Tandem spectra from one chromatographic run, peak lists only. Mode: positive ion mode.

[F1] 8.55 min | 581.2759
| m/z | rel. int. |
|---|---|
| 184.072 | 6 |
| 197.147 | 5 |
| 213.125 | 5 |
| 261.231 | 8 |
| 271.183 | 5 |
| 272.179 | 6 |
| 274.121 | 5 |
| 297.198 | 5 |
| 299.072 | 5 |
| 317.202 | 10 |
| 397.376 | 6 |
| 402.216 | 5 |
| 410.286 | 5 |
| 421.247 | 5 |
| 421.437 | 4 |
| 429.253 | 5 |
| 436.218 | 4 |
| 457.331 | 4 |
| 467.232 | 5 |
| 476.219 | 6 |
| 482.381 | 4 |
| 506.209 | 6 |
| 521.259 | 5 |
| 525.243 | 6 |
| 537.286 | 7 |
| 549.260 | 33 |
| 550.257 | 18 |
| 551.260 | 13 |
| 553.284 | 11 |
| 554.286 | 5 |
| 567.188 | 4 |
| 578.526 | 7 |
| 579.261 | 16 |
| 579.433 | 11 |
| 579.527 | 4 |
| 581.275 | 100 |

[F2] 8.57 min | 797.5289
| m/z | rel. int. |
|---|---|
| 184.074 | 57 |
| 187.145 | 14 |
| 195.003 | 100 |
| 196.006 | 11 |
| 197.094 | 10 |
| 198.067 | 11 |
| 286.184 | 13 |
| 306.107 | 14 |
| 312.137 | 10 |
| 315.203 | 18 |
| 319.211 | 11 |
| 353.249 | 12 |
| 389.231 | 12 |
| 413.094 | 11 |
| 425.175 | 12 |
| 528.333 | 11 |
| 545.395 | 10 |
| 563.247 | 11 |
| 563.490 | 11 |
| 603.522 | 47 |
| 604.552 | 36 |
| 606.542 | 26 |
| 607.558 | 11 |
| 625.511 | 16 |
| 630.241 | 11 |
| 643.530 | 11 |
| 723.526 | 11 |
| 734.400 | 11 |
| 735.455 | 24 |
| 738.517 | 12 |
| 758.477 | 12 |
| 779.529 | 11 |
| 793.467 | 15 |
| 794.529 | 23 |
| 795.519 | 28 |
| 797.535 | 33 |

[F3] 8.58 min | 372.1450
| m/z | rel. int. |
|---|---|
| 191.145 | 9 |
| 219.068 | 11 |
| 228.980 | 10 |
| 260.022 | 54 |
| 262.985 | 6 |
| 301.204 | 10 |
| 307.119 | 8 |
| 316.080 | 100 |
| 317.086 | 8 |
| 325.098 | 13 |
| 351.055 | 7 |
| 370.272 | 8 |
| 372.144 | 25 |

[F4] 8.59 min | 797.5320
| m/z | rel. int. |
|---|---|
| 184.075 | 65 |
| 195.005 | 100 |
| 196.008 | 29 |
| 251.128 | 6 |
| 259.205 | 10 |
| 279.232 | 7 |
| 288.145 | 7 |
| 293.204 | 6 |
| 301.146 | 5 |
| 305.293 | 6 |
| 308.087 | 6 |
| 318.258 | 7 |
| 347.300 | 6 |
| 367.152 | 7 |
| 378.193 | 6 |
| 385.233 | 8 |
| 393.142 | 5 |
| 441.246 | 5 |
| 455.258 | 5 |
| 480.268 | 5 |
| 487.261 | 5 |
| 489.281 | 5 |
| 513.293 | 7 |
| 537.339 | 5 |
| 603.533 | 25 |
| 604.535 | 25 |
| 605.281 | 9 |
| 605.544 | 12 |
| 625.519 | 13 |
| 661.582 | 5 |
| 734.472 | 12 |
| 735.473 | 6 |
| 736.464 | 5 |
| 763.554 | 6 |
| 794.492 | 6 |
| 797.527 | 15 |

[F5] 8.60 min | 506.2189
| m/z | rel. int. |
|---|---|
| 177.093 | 7 |
| 191.144 | 100 |
| 192.146 | 5 |
| 316.083 | 10 |
| 339.228 | 5 |
| 356.116 | 4 |
| 450.151 | 8 |
| 506.220 | 12 |

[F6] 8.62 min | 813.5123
| m/z | rel. int. |
|---|---|
| 184.073 | 8 |
| 187.132 | 1 |
| 225.166 | 2 |
| 269.186 | 2 |
| 275.121 | 1 |
| 281.146 | 2 |
| 307.155 | 1 |
| 323.997 | 1 |
| 335.253 | 2 |
| 336.284 | 1 |
| 337.256 | 1 |
| 361.087 | 1 |
| 411.301 | 1 |
| 454.296 | 2 |
| 455.311 | 2 |
| 496.353 | 2 |
| 500.180 | 1 |
| 519.295 | 10 |
| 520.299 | 2 |
| 535.284 | 8 |
| 536.285 | 3 |
| 536.315 | 2 |
| 537.292 | 2 |
| 555.295 | 2 |
| 559.361 | 2 |
| 575.500 | 3 |
| 599.497 | 1 |
| 674.484 | 2 |
| 713.525 | 2 |
| 730.510 | 1 |
| 755.521 | 2 |
| 757.506 | 2 |
| 776.537 | 1 |
| 778.368 | 2 |
| 811.562 | 3 |
| 813.513 | 100 |

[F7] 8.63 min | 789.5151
| m/z | rel. int. |
|---|---|
| 184.077 | 88 |
| 201.167 | 12 |
| 217.192 | 11 |
| 229.142 | 23 |
| 233.226 | 10 |
| 234.145 | 10 |
| 259.144 | 11 |
| 265.208 | 12 |
| 269.169 | 14 |
| 270.174 | 14 |
| 275.205 | 39 |
| 333.249 | 9 |
| 335.258 | 42 |
| 336.267 | 31 |
| 349.237 | 15 |
| 353.307 | 10 |
| 387.287 | 9 |
| 453.339 | 9 |
| 550.487 | 11 |
| 562.368 | 10 |
| 569.411 | 12 |
| 570.426 | 15 |
| 592.408 | 11 |
| 598.488 | 9 |
| 603.536 | 100 |
| 604.536 | 35 |
| 609.463 | 32 |
| 647.498 | 9 |
| 647.556 | 12 |
| 648.560 | 17 |
| 665.488 | 10 |
| 734.463 | 13 |
| 735.480 | 12 |
| 747.527 | 11 |
| 785.510 | 10 |
| 787.586 | 12 |

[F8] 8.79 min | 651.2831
| m/z | rel. int. |
|---|---|
| 190.137 | 5 |
| 242.164 | 4 |
| 247.134 | 5 |
| 266.996 | 5 |
| 299.078 | 4 |
| 333.297 | 7 |
| 343.295 | 5 |
| 351.301 | 10 |
| 352.293 | 6 |
| 358.102 | 4 |
| 369.301 | 9 |
| 370.311 | 6 |
| 373.134 | 4 |
| 397.342 | 4 |
| 399.358 | 5 |
| 467.204 | 6 |
| 504.206 | 4 |
| 547.265 | 5 |
| 589.283 | 34 |
| 590.286 | 16 |
| 591.256 | 20 |
| 592.253 | 9 |
| 607.288 | 11 |
| 607.328 | 5 |
| 619.250 | 6 |
| 620.261 | 5 |
| 631.487 | 4 |
| 649.304 | 100 |
| 649.421 | 5 |
| 649.509 | 8 |
| 649.572 | 4 |
| 651.281 | 81 |

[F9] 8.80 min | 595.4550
| m/z | rel. int. |
|---|---|
| 195.938 | 2 |
| 197.127 | 4 |
| 203.141 | 2 |
| 226.018 | 2 |
| 227.179 | 3 |
| 229.107 | 3 |
| 229.127 | 2 |
| 236.974 | 2 |
| 243.218 | 2 |
| 251.180 | 2 |
| 269.143 | 3 |
| 313.275 | 2 |
| 351.312 | 2 |
| 363.161 | 2 |
| 368.255 | 2 |
| 421.225 | 3 |
| 434.244 | 3 |
| 458.396 | 2 |
| 461.343 | 2 |
| 462.264 | 3 |
| 487.246 | 2 |
| 521.394 | 2 |
| 527.367 | 2 |
| 533.257 | 8 |
| 533.442 | 2 |
| 534.261 | 5 |
| 537.366 | 3 |
| 559.400 | 2 |
| 576.495 | 2 |
| 578.432 | 2 |
| 592.280 | 3 |
| 592.424 | 5 |
| 592.590 | 3 |
| 593.278 | 16 |
| 593.416 | 7 |
| 595.456 | 100 |

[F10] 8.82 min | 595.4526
| m/z | rel. int. |
|---|---|
| 181.121 | 9 |
| 182.960 | 12 |
| 197.139 | 9 |
| 205.159 | 22 |
| 219.209 | 10 |
| 221.129 | 10 |
| 245.114 | 11 |
| 264.056 | 8 |
| 275.272 | 10 |
| 279.228 | 12 |
| 283.165 | 9 |
| 286.140 | 12 |
| 297.265 | 8 |
| 299.183 | 11 |
| 304.164 | 12 |
| 307.093 | 18 |
| 311.155 | 12 |
| 322.168 | 10 |
| 340.303 | 11 |
| 406.311 | 12 |
| 429.341 | 10 |
| 430.294 | 8 |
| 434.291 | 8 |
| 471.359 | 8 |
| 481.221 | 11 |
| 484.378 | 8 |
| 533.247 | 22 |
| 534.256 | 17 |
| 565.355 | 8 |
| 567.219 | 8 |
| 568.285 | 8 |
| 578.245 | 8 |
| 592.375 | 9 |
| 593.279 | 100 |
| 593.430 | 24 |
| 595.456 | 99 |

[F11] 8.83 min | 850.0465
| m/z | rel. int. |
|---|---|
| 184.084 | 4 |
| 484.339 | 5 |
| 808.003 | 100 |
| 809.008 | 22 |
| 813.505 | 6 |
| 814.521 | 12 |
| 847.594 | 5 |

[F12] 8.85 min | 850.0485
| m/z | rel. int. |
|---|---|
| 188.166 | 4 |
| 191.060 | 4 |
| 199.090 | 6 |
| 217.131 | 5 |
| 292.080 | 4 |
| 324.133 | 5 |
| 481.673 | 4 |
| 536.477 | 4 |
| 550.491 | 5 |
| 623.240 | 4 |
| 712.470 | 4 |
| 787.453 | 8 |
| 808.004 | 100 |
| 809.000 | 20 |
| 813.507 | 11 |
| 814.512 | 6 |
| 820.604 | 4 |
| 833.448 | 5 |
| 847.506 | 4 |
| 847.594 | 4 |
| 848.365 | 5 |

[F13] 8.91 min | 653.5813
| m/z | rel. int. |
|---|---|
| 245.187 | 24 |
| 254.257 | 26 |
| 269.233 | 23 |
| 285.146 | 23 |
| 291.185 | 30 |
| 319.269 | 29 |
| 321.000 | 29 |
| 351.302 | 82 |
| 352.281 | 99 |
| 369.308 | 68 |
| 370.311 | 23 |
| 371.303 | 22 |
| 387.327 | 31 |
| 396.281 | 38 |
| 397.348 | 49 |
| 421.348 | 25 |
| 453.123 | 23 |
| 523.287 | 24 |
| 534.251 | 26 |
| 561.269 | 57 |
| 567.303 | 28 |
| 577.451 | 23 |
| 589.244 | 29 |
| 590.410 | 40 |
| 591.253 | 56 |
| 591.412 | 48 |
| 593.266 | 52 |
| 594.280 | 36 |
| 617.471 | 33 |
| 621.274 | 100 |
| 622.258 | 25 |
| 650.425 | 30 |
| 650.674 | 25 |
| 651.463 | 52 |
| 651.569 | 23 |
| 653.585 | 37 |

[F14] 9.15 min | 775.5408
| m/z | rel. int. |
|---|---|
| 184.073 | 80 |
| 185.079 | 8 |
| 227.181 | 5 |
| 245.232 | 7 |
| 259.208 | 6 |
| 261.224 | 6 |
| 263.237 | 5 |
| 280.275 | 5 |
| 333.241 | 4 |
| 335.258 | 44 |
| 336.262 | 7 |
| 341.255 | 5 |
| 347.269 | 4 |
| 351.229 | 5 |
| 369.247 | 5 |
| 377.271 | 4 |
| 595.466 | 6 |
| 596.448 | 4 |
| 603.536 | 100 |
| 604.539 | 47 |
| 605.543 | 6 |
| 613.488 | 9 |
| 614.493 | 6 |
| 617.546 | 11 |
| 618.544 | 8 |
| 635.566 | 5 |
| 693.994 | 7 |
| 756.553 | 8 |
| 773.394 | 5 |
| 773.487 | 4 |
| 775.546 | 5 |

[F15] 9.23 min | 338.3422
| m/z | rel. int. |
|---|---|
| 177.168 | 7 |
| 181.166 | 13 |
| 182.168 | 9 |
| 184.168 | 23 |
| 191.179 | 21 |
| 195.179 | 17 |
| 205.197 | 11 |
| 209.187 | 16 |
| 219.209 | 11 |
| 226.219 | 16 |
| 236.240 | 9 |
| 240.065 | 8 |
| 240.233 | 13 |
| 240.269 | 18 |
| 247.239 | 35 |
| 251.232 | 10 |
| 254.247 | 9 |
| 254.282 | 17 |
| 256.264 | 44 |
| 261.262 | 10 |
| 263.130 | 8 |
| 265.252 | 15 |
| 266.285 | 16 |
| 267.205 | 9 |
| 279.272 | 18 |
| 280.304 | 10 |
| 294.316 | 26 |
| 296.330 | 93 |
| 297.338 | 23 |
| 303.307 | 58 |
| 304.319 | 19 |
| 319.309 | 9 |
| 320.330 | 28 |
| 321.323 | 55 |
| 322.322 | 32 |
| 338.343 | 100 |

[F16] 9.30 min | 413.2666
| m/z | rel. int. |
|---|---|
| 171.118 | 11 |
| 173.132 | 16 |
| 175.114 | 5 |
| 187.078 | 6 |
| 187.159 | 7 |
| 189.016 | 46 |
| 199.147 | 19 |
| 200.155 | 5 |
| 201.166 | 8 |
| 213.118 | 6 |
| 213.167 | 14 |
| 214.167 | 6 |
| 231.180 | 6 |
| 235.242 | 7 |
| 255.214 | 16 |
| 268.967 | 6 |
| 269.228 | 6 |
| 271.981 | 5 |
| 273.237 | 6 |
| 273.975 | 6 |
| 276.276 | 4 |
| 285.249 | 6 |
| 287.271 | 7 |
| 288.056 | 5 |
| 288.275 | 8 |
| 289.152 | 6 |
| 300.278 | 5 |
| 301.140 | 100 |
| 302.143 | 13 |
| 333.299 | 6 |
| 371.338 | 5 |
| 377.346 | 5 |
| 395.366 | 40 |
| 396.366 | 9 |
| 411.355 | 7 |
| 413.268 | 73 |

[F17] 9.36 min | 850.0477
| m/z | rel. int. |
|---|---|
| 172.120 | 5 |
| 177.051 | 5 |
| 187.146 | 5 |
| 199.126 | 4 |
| 236.138 | 5 |
| 246.089 | 10 |
| 252.102 | 4 |
| 259.166 | 4 |
| 281.257 | 4 |
| 289.129 | 7 |
| 379.303 | 4 |
| 393.298 | 4 |
| 413.301 | 4 |
| 471.319 | 5 |
| 481.329 | 4 |
| 486.260 | 5 |
| 521.255 | 5 |
| 532.351 | 4 |
| 563.333 | 5 |
| 575.509 | 4 |
| 577.514 | 5 |
| 652.459 | 5 |
| 652.614 | 5 |
| 676.349 | 4 |
| 757.396 | 5 |
| 792.735 | 6 |
| 804.409 | 4 |
| 808.000 | 100 |
| 808.994 | 15 |
| 846.553 | 4 |
| 847.509 | 4 |
| 847.591 | 8 |

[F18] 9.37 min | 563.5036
| m/z | rel. int. |
|---|---|
| 203.183 | 7 |
| 205.165 | 7 |
| 207.181 | 7 |
| 213.166 | 7 |
| 217.195 | 8 |
| 231.185 | 8 |
| 237.110 | 4 |
| 251.039 | 7 |
| 269.113 | 4 |
| 271.163 | 9 |
| 273.154 | 11 |
| 281.298 | 26 |
| 282.279 | 100 |
| 283.300 | 16 |
| 291.271 | 7 |
| 300.313 | 5 |
| 305.195 | 7 |
| 309.336 | 7 |
| 310.310 | 59 |
| 311.314 | 29 |
| 327.336 | 38 |
| 329.173 | 6 |
| 357.195 | 4 |
| 360.129 | 7 |
| 390.168 | 8 |
| 441.349 | 5 |
| 506.352 | 7 |
| 529.390 | 4 |
| 529.557 | 8 |
| 534.364 | 6 |
| 535.313 | 6 |
| 548.231 | 6 |
| 560.383 | 6 |
| 561.452 | 8 |

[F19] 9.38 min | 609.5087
| m/z | rel. int. |
|---|---|
| 173.135 | 4 |
| 184.075 | 10 |
| 206.088 | 5 |
| 234.151 | 10 |
| 240.142 | 6 |
| 256.166 | 4 |
| 258.145 | 6 |
| 261.138 | 5 |
| 276.161 | 10 |
| 276.235 | 5 |
| 281.043 | 5 |
| 305.133 | 5 |
| 305.282 | 4 |
| 334.200 | 5 |
| 337.182 | 7 |
| 346.132 | 5 |
| 367.185 | 4 |
| 399.402 | 7 |
| 400.423 | 5 |
| 417.416 | 13 |
| 418.413 | 11 |
| 434.283 | 8 |
| 454.344 | 4 |
| 494.328 | 12 |
| 533.208 | 5 |
| 544.241 | 5 |
| 547.269 | 24 |
| 548.280 | 6 |
| 549.272 | 7 |
| 575.290 | 5 |
| 577.501 | 4 |
| 606.443 | 9 |
| 606.598 | 8 |
| 607.293 | 100 |
| 607.454 | 12 |
| 607.481 | 13 |

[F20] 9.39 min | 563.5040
| m/z | rel. int. |
|---|---|
| 177.133 | 7 |
| 197.105 | 5 |
| 213.166 | 11 |
| 214.164 | 5 |
| 218.162 | 5 |
| 281.295 | 32 |
| 282.282 | 88 |
| 283.242 | 7 |
| 283.281 | 21 |
| 294.286 | 5 |
| 299.012 | 5 |
| 299.133 | 4 |
| 299.305 | 20 |
| 310.310 | 100 |
| 311.309 | 12 |
| 313.227 | 8 |
| 323.091 | 7 |
| 327.341 | 8 |
| 339.260 | 7 |
| 360.187 | 8 |
| 373.226 | 5 |
| 389.224 | 9 |
| 395.848 | 4 |
| 419.325 | 5 |
| 425.185 | 5 |
| 435.301 | 6 |
| 499.349 | 5 |
| 560.317 | 5 |
| 561.437 | 12 |
| 561.502 | 8 |

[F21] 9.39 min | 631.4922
| m/z | rel. int. |
|---|---|
| 202.163 | 5 |
| 215.183 | 5 |
| 228.176 | 7 |
| 237.219 | 5 |
| 253.126 | 6 |
| 265.197 | 10 |
| 266.186 | 5 |
| 277.138 | 4 |
| 293.998 | 5 |
| 341.213 | 6 |
| 348.245 | 5 |
| 353.085 | 5 |
| 355.073 | 5 |
| 384.292 | 7 |
| 409.339 | 5 |
| 423.372 | 4 |
| 435.126 | 6 |
| 474.397 | 5 |
| 481.023 | 5 |
| 500.994 | 7 |
| 511.334 | 6 |
| 514.322 | 5 |
| 537.153 | 7 |
| 549.449 | 5 |
| 565.409 | 7 |
| 575.402 | 5 |
| 581.435 | 7 |
| 585.519 | 5 |
| 589.361 | 5 |
| 595.718 | 5 |
| 612.526 | 5 |
| 628.443 | 6 |
| 629.447 | 10 |
| 629.491 | 8 |
| 629.685 | 5 |
| 631.490 | 100 |

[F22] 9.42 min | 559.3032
| m/z | rel. int. |
|---|---|
| 197.077 | 4 |
| 198.122 | 6 |
| 213.113 | 7 |
| 228.182 | 5 |
| 237.109 | 4 |
| 249.153 | 5 |
| 250.172 | 5 |
| 251.105 | 6 |
| 254.124 | 5 |
| 259.164 | 8 |
| 284.240 | 4 |
| 303.147 | 6 |
| 304.165 | 4 |
| 321.247 | 6 |
| 328.226 | 5 |
| 371.184 | 5 |
| 371.225 | 100 |
| 372.229 | 21 |
| 373.228 | 18 |
| 393.293 | 8 |
| 422.379 | 4 |
| 431.158 | 5 |
| 466.840 | 5 |
| 487.345 | 6 |
| 498.222 | 6 |
| 521.407 | 4 |
| 538.447 | 10 |
| 543.436 | 5 |
| 556.330 | 5 |
| 556.465 | 5 |
| 557.433 | 16 |
| 557.582 | 6 |
| 559.298 | 9 |

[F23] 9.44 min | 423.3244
| m/z | rel. int. |
|---|---|
| 184.119 | 11 |
| 197.067 | 5 |
| 210.931 | 9 |
| 211.080 | 9 |
| 213.129 | 6 |
| 213.961 | 14 |
| 214.070 | 6 |
| 214.163 | 9 |
| 225.974 | 4 |
| 227.181 | 7 |
| 231.953 | 5 |
| 242.923 | 8 |
| 243.934 | 8 |
| 248.133 | 10 |
| 271.983 | 34 |
| 273.978 | 16 |
| 278.998 | 14 |
| 310.990 | 8 |
| 321.018 | 25 |
| 337.202 | 6 |
| 339.247 | 14 |
| 340.311 | 8 |
| 340.365 | 13 |
| 366.314 | 14 |
| 375.049 | 7 |
| 381.204 | 7 |
| 409.302 | 4 |
| 420.455 | 7 |
| 421.213 | 6 |
| 423.322 | 100 |

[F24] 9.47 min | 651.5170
| m/z | rel. int. |
|---|---|
| 174.133 | 1 |
| 208.143 | 1 |
| 211.146 | 1 |
| 237.218 | 2 |
| 253.259 | 2 |
| 261.087 | 1 |
| 262.102 | 1 |
| 263.154 | 2 |
| 281.249 | 2 |
| 304.224 | 1 |
| 317.216 | 1 |
| 319.189 | 1 |
| 335.257 | 6 |
| 337.227 | 1 |
| 339.253 | 7 |
| 340.264 | 1 |
| 351.245 | 1 |
| 351.305 | 9 |
| 352.287 | 4 |
| 353.295 | 2 |
| 369.311 | 3 |
| 379.341 | 2 |
| 387.317 | 4 |
| 423.282 | 1 |
| 427.220 | 2 |
| 463.423 | 1 |
| 467.362 | 2 |
| 507.438 | 2 |
| 512.359 | 1 |
| 538.333 | 2 |
| 601.413 | 2 |
| 604.473 | 1 |
| 637.480 | 1 |
| 649.422 | 2 |
| 649.463 | 3 |
| 651.516 | 100 |

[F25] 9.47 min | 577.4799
| m/z | rel. int. |
|---|---|
| 176.155 | 1 |
| 220.173 | 1 |
| 224.071 | 1 |
| 247.135 | 1 |
| 269.147 | 1 |
| 344.142 | 1 |
| 467.257 | 1 |
| 493.422 | 11 |
| 494.425 | 3 |
| 495.432 | 1 |
| 575.417 | 1 |
| 575.466 | 1 |
| 575.513 | 1 |
| 577.480 | 100 |

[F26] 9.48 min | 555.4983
| m/z | rel. int. |
|---|---|
| 181.158 | 18 |
| 184.080 | 18 |
| 188.113 | 19 |
| 193.119 | 17 |
| 226.124 | 16 |
| 227.044 | 14 |
| 230.037 | 16 |
| 235.104 | 19 |
| 235.204 | 17 |
| 237.116 | 20 |
| 249.114 | 18 |
| 261.243 | 15 |
| 266.244 | 16 |
| 270.208 | 13 |
| 280.269 | 19 |
| 283.171 | 14 |
| 285.016 | 12 |
| 291.297 | 13 |
| 296.273 | 18 |
| 299.064 | 12 |
| 302.182 | 19 |
| 314.288 | 15 |
| 327.261 | 14 |
| 371.225 | 30 |
| 372.234 | 15 |
| 373.236 | 100 |
| 399.236 | 20 |
| 399.317 | 15 |
| 407.190 | 23 |
| 417.406 | 27 |
| 443.292 | 17 |
| 466.130 | 15 |
| 499.454 | 13 |
| 523.325 | 18 |
| 536.464 | 22 |
| 552.542 | 14 |

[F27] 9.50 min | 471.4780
| m/z | rel. int. |
|---|---|
| 203.178 | 8 |
| 247.159 | 6 |
| 335.320 | 4 |
| 372.836 | 5 |
| 373.191 | 4 |
| 415.360 | 5 |
| 424.331 | 4 |
| 452.343 | 5 |
| 469.249 | 5 |
| 469.388 | 100 |

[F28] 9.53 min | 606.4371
| m/z | rel. int. |
|---|---|
| 192.068 | 8 |
| 221.113 | 7 |
| 233.081 | 7 |
| 245.115 | 7 |
| 261.261 | 8 |
| 263.134 | 8 |
| 268.161 | 6 |
| 276.160 | 70 |
| 278.167 | 12 |
| 304.157 | 19 |
| 305.158 | 8 |
| 322.164 | 100 |
| 323.167 | 16 |
| 324.171 | 7 |
| 328.109 | 8 |
| 337.194 | 6 |
| 364.180 | 8 |
| 381.330 | 7 |
| 388.289 | 20 |
| 390.283 | 7 |
| 404.229 | 7 |
| 411.364 | 7 |
| 415.189 | 6 |
| 416.278 | 8 |
| 423.360 | 8 |
| 434.291 | 35 |
| 435.294 | 15 |
| 471.320 | 6 |
| 473.227 | 7 |
| 494.306 | 9 |
| 547.272 | 24 |
| 547.425 | 11 |
| 548.269 | 21 |
| 603.441 | 10 |
| 604.590 | 6 |
| 606.434 | 46 |

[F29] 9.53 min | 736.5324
| m/z | rel. int. |
|---|---|
| 173.096 | 4 |
| 184.072 | 6 |
| 229.164 | 6 |
| 248.064 | 4 |
| 248.245 | 4 |
| 257.232 | 5 |
| 259.202 | 4 |
| 261.132 | 5 |
| 315.255 | 5 |
| 325.229 | 4 |
| 326.271 | 7 |
| 339.292 | 6 |
| 425.334 | 4 |
| 536.226 | 4 |
| 538.362 | 5 |
| 549.487 | 4 |
| 550.498 | 4 |
| 551.363 | 5 |
| 561.487 | 4 |
| 563.515 | 5 |
| 565.522 | 6 |
| 575.271 | 4 |
| 575.501 | 6 |
| 578.847 | 4 |
| 589.560 | 4 |
| 590.521 | 24 |
| 591.525 | 61 |
| 592.530 | 47 |
| 593.531 | 12 |
| 597.484 | 4 |
| 663.500 | 6 |
| 677.461 | 5 |
| 733.486 | 5 |
| 733.534 | 5 |
| 734.465 | 7 |
| 736.533 | 100 |

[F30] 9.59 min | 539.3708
| m/z | rel. int. |
|---|---|
| 177.159 | 11 |
| 189.166 | 6 |
| 194.082 | 8 |
| 259.167 | 8 |
| 282.284 | 11 |
| 356.062 | 10 |
| 357.356 | 5 |
| 441.260 | 6 |
| 450.443 | 11 |
| 456.425 | 10 |
| 463.346 | 5 |
| 504.414 | 5 |
| 509.356 | 15 |
| 521.364 | 100 |
| 522.137 | 6 |
| 522.369 | 46 |
| 523.361 | 7 |
| 532.587 | 6 |
| 536.399 | 6 |
| 537.386 | 4 |
| 537.427 | 23 |
| 537.542 | 8 |
| 539.368 | 72 |

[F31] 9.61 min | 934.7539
| m/z | rel. int. |
|---|---|
| 199.146 | 4 |
| 283.264 | 90 |
| 284.267 | 21 |
| 309.279 | 100 |
| 310.282 | 16 |
| 327.291 | 11 |
| 459.244 | 6 |
| 564.495 | 6 |
| 639.268 | 4 |
| 931.654 | 5 |
| 932.672 | 4 |
| 934.746 | 13 |

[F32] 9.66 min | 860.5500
| m/z | rel. int. |
|---|---|
| 183.083 | 4 |
| 275.203 | 5 |
| 283.259 | 9 |
| 342.180 | 4 |
| 360.189 | 6 |
| 378.187 | 7 |
| 415.176 | 94 |
| 416.182 | 27 |
| 471.237 | 62 |
| 472.240 | 23 |
| 473.265 | 4 |
| 527.302 | 100 |
| 528.307 | 28 |
| 529.300 | 9 |
| 543.310 | 4 |
| 549.485 | 6 |
| 563.232 | 34 |
| 564.230 | 15 |
| 581.231 | 10 |
| 582.237 | 6 |
| 583.358 | 6 |
| 619.286 | 14 |
| 620.286 | 13 |
| 675.361 | 15 |
| 676.341 | 8 |
| 688.397 | 4 |
| 731.415 | 12 |
| 732.427 | 11 |
| 800.534 | 14 |
| 801.527 | 9 |
| 856.590 | 4 |
| 857.622 | 4 |
| 858.525 | 4 |
| 858.590 | 8 |
| 860.550 | 55 |

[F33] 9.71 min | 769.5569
| m/z | rel. int. |
|---|---|
| 184.074 | 74 |
| 195.004 | 7 |
| 201.165 | 9 |
| 206.114 | 7 |
| 223.094 | 8 |
| 227.143 | 10 |
| 243.135 | 7 |
| 244.168 | 8 |
| 261.259 | 7 |
| 270.145 | 10 |
| 288.164 | 12 |
| 291.218 | 7 |
| 306.173 | 27 |
| 314.144 | 7 |
| 316.158 | 35 |
| 332.145 | 21 |
| 333.153 | 15 |
| 334.164 | 100 |
| 335.167 | 36 |
| 335.255 | 9 |
| 350.159 | 7 |
| 352.176 | 53 |
| 353.183 | 8 |
| 390.229 | 8 |
| 408.240 | 18 |
| 592.264 | 9 |
| 593.304 | 7 |
| 593.528 | 8 |
| 617.546 | 20 |
| 618.550 | 11 |
| 627.539 | 17 |
| 631.563 | 55 |
| 632.569 | 28 |
| 767.566 | 7 |
| 767.696 | 6 |
| 769.559 | 16 |

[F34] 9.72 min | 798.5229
| m/z | rel. int. |
|---|---|
| 184.072 | 32 |
| 195.003 | 42 |
| 196.004 | 3 |
| 205.098 | 3 |
| 217.054 | 4 |
| 217.122 | 5 |
| 239.178 | 3 |
| 252.069 | 4 |
| 254.155 | 4 |
| 263.224 | 3 |
| 265.255 | 4 |
| 279.229 | 4 |
| 319.170 | 3 |
| 327.190 | 3 |
| 334.166 | 3 |
| 395.282 | 3 |
| 430.325 | 3 |
| 519.291 | 32 |
| 520.301 | 16 |
| 533.260 | 18 |
| 535.264 | 3 |
| 563.500 | 12 |
| 564.516 | 4 |
| 589.506 | 3 |
| 592.263 | 9 |
| 593.280 | 11 |
| 594.281 | 8 |
| 596.462 | 4 |
| 603.531 | 6 |
| 604.552 | 7 |
| 605.542 | 3 |
| 631.561 | 3 |
| 697.457 | 3 |
| 761.541 | 3 |
| 795.556 | 6 |
| 798.523 | 100 |

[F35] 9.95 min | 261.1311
| m/z | rel. int. |
|---|---|
| 172.101 | 4 |
| 185.097 | 12 |
| 186.099 | 12 |
| 197.096 | 12 |
| 203.096 | 13 |
| 234.175 | 15 |
| 261.130 | 100 |

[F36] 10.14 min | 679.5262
| m/z | rel. int. |
|---|---|
| 197.136 | 19 |
| 265.252 | 21 |
| 272.266 | 20 |
| 279.131 | 43 |
| 280.137 | 24 |
| 323.238 | 18 |
| 335.195 | 100 |
| 353.210 | 37 |
| 391.262 | 64 |
| 392.261 | 24 |
| 396.319 | 17 |
| 409.267 | 21 |
| 425.192 | 25 |
| 438.338 | 27 |
| 439.203 | 50 |
| 453.228 | 21 |
| 465.333 | 85 |
| 466.338 | 19 |
| 483.346 | 35 |
| 495.261 | 27 |
| 496.262 | 26 |
| 521.398 | 35 |
| 522.407 | 24 |
| 535.478 | 44 |
| 536.478 | 36 |
| 537.492 | 24 |
| 551.327 | 49 |
| 552.325 | 31 |
| 565.345 | 23 |
| 595.461 | 27 |
| 607.393 | 47 |
| 607.560 | 23 |
| 676.532 | 33 |
| 677.439 | 42 |
| 677.509 | 21 |
| 679.521 | 71 |

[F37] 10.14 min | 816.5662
| m/z | rel. int. |
|---|---|
| 173.095 | 4 |
| 177.170 | 3 |
| 184.078 | 4 |
| 199.149 | 5 |
| 215.145 | 3 |
| 217.164 | 4 |
| 227.180 | 7 |
| 237.117 | 4 |
| 265.111 | 5 |
| 266.116 | 4 |
| 281.049 | 4 |
| 281.109 | 4 |
| 283.118 | 15 |
| 293.174 | 9 |
| 313.256 | 4 |
| 325.131 | 6 |
| 338.158 | 4 |
| 362.158 | 19 |
| 363.162 | 5 |
| 380.169 | 8 |
| 395.242 | 4 |
| 399.198 | 3 |
| 437.228 | 4 |
| 493.318 | 4 |
| 530.283 | 4 |
| 575.496 | 4 |
| 577.516 | 8 |
| 583.754 | 4 |
| 600.516 | 8 |
| 756.537 | 12 |
| 757.538 | 8 |
| 759.494 | 3 |
| 814.535 | 11 |
| 814.597 | 7 |
| 815.036 | 13 |
| 816.557 | 100 |

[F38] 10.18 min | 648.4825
| m/z | rel. int. |
|---|---|
| 178.095 | 9 |
| 187.144 | 8 |
| 189.116 | 11 |
| 190.122 | 34 |
| 194.121 | 8 |
| 240.138 | 11 |
| 245.110 | 11 |
| 277.172 | 13 |
| 286.144 | 100 |
| 287.147 | 12 |
| 291.141 | 9 |
| 293.189 | 8 |
| 304.151 | 30 |
| 305.159 | 15 |
| 322.163 | 48 |
| 323.166 | 18 |
| 329.253 | 9 |
| 350.163 | 29 |
| 360.219 | 19 |
| 374.208 | 9 |
| 377.317 | 11 |
| 378.226 | 67 |
| 379.228 | 25 |
| 380.231 | 10 |
| 406.222 | 47 |
| 434.284 | 16 |
| 443.356 | 9 |
| 462.283 | 22 |
| 490.352 | 20 |
| 518.359 | 12 |
| 575.394 | 9 |
| 645.620 | 9 |
| 646.451 | 8 |
| 646.623 | 11 |
| 646.663 | 9 |
| 648.484 | 23 |

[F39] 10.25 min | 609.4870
| m/z | rel. int. |
|---|---|
| 185.013 | 10 |
| 188.176 | 9 |
| 190.170 | 13 |
| 199.143 | 9 |
| 203.175 | 9 |
| 211.144 | 8 |
| 231.181 | 11 |
| 295.256 | 9 |
| 327.230 | 10 |
| 374.267 | 9 |
| 383.270 | 11 |
| 397.347 | 17 |
| 405.349 | 8 |
| 423.377 | 9 |
| 426.315 | 9 |
| 431.340 | 11 |
| 446.202 | 9 |
| 453.333 | 9 |
| 493.413 | 13 |
| 508.162 | 12 |
| 515.243 | 8 |
| 519.467 | 10 |
| 525.347 | 8 |
| 531.245 | 10 |
| 543.247 | 12 |
| 547.274 | 18 |
| 548.268 | 11 |
| 549.272 | 9 |
| 587.107 | 10 |
| 606.456 | 11 |
| 606.594 | 18 |
| 607.286 | 69 |
| 607.358 | 13 |
| 607.488 | 14 |
| 607.547 | 10 |
| 609.480 | 100 |

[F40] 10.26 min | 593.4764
| m/z | rel. int. |
|---|---|
| 191.176 | 8 |
| 196.000 | 8 |
| 231.176 | 12 |
| 256.214 | 7 |
| 265.265 | 9 |
| 269.233 | 8 |
| 293.183 | 10 |
| 308.296 | 7 |
| 310.308 | 7 |
| 314.273 | 7 |
| 316.139 | 7 |
| 336.323 | 15 |
| 364.358 | 10 |
| 367.259 | 5 |
| 391.303 | 6 |
| 398.201 | 5 |
| 425.345 | 11 |
| 428.354 | 6 |
| 431.388 | 7 |
| 461.231 | 5 |
| 471.456 | 6 |
| 516.350 | 8 |
| 523.904 | 6 |
| 526.496 | 10 |
| 533.258 | 12 |
| 534.551 | 6 |
| 547.459 | 5 |
| 561.257 | 5 |
| 561.447 | 100 |
| 562.454 | 53 |
| 563.463 | 6 |
| 578.245 | 10 |
| 591.233 | 8 |
| 591.462 | 12 |
| 591.557 | 9 |
| 593.474 | 35 |

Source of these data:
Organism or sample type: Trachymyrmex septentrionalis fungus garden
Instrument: maXis
Material: fungus garden
Method: C18 reversed phase, ESI, maXis Q-TOF
Extract: dichloromethane/methanol
Data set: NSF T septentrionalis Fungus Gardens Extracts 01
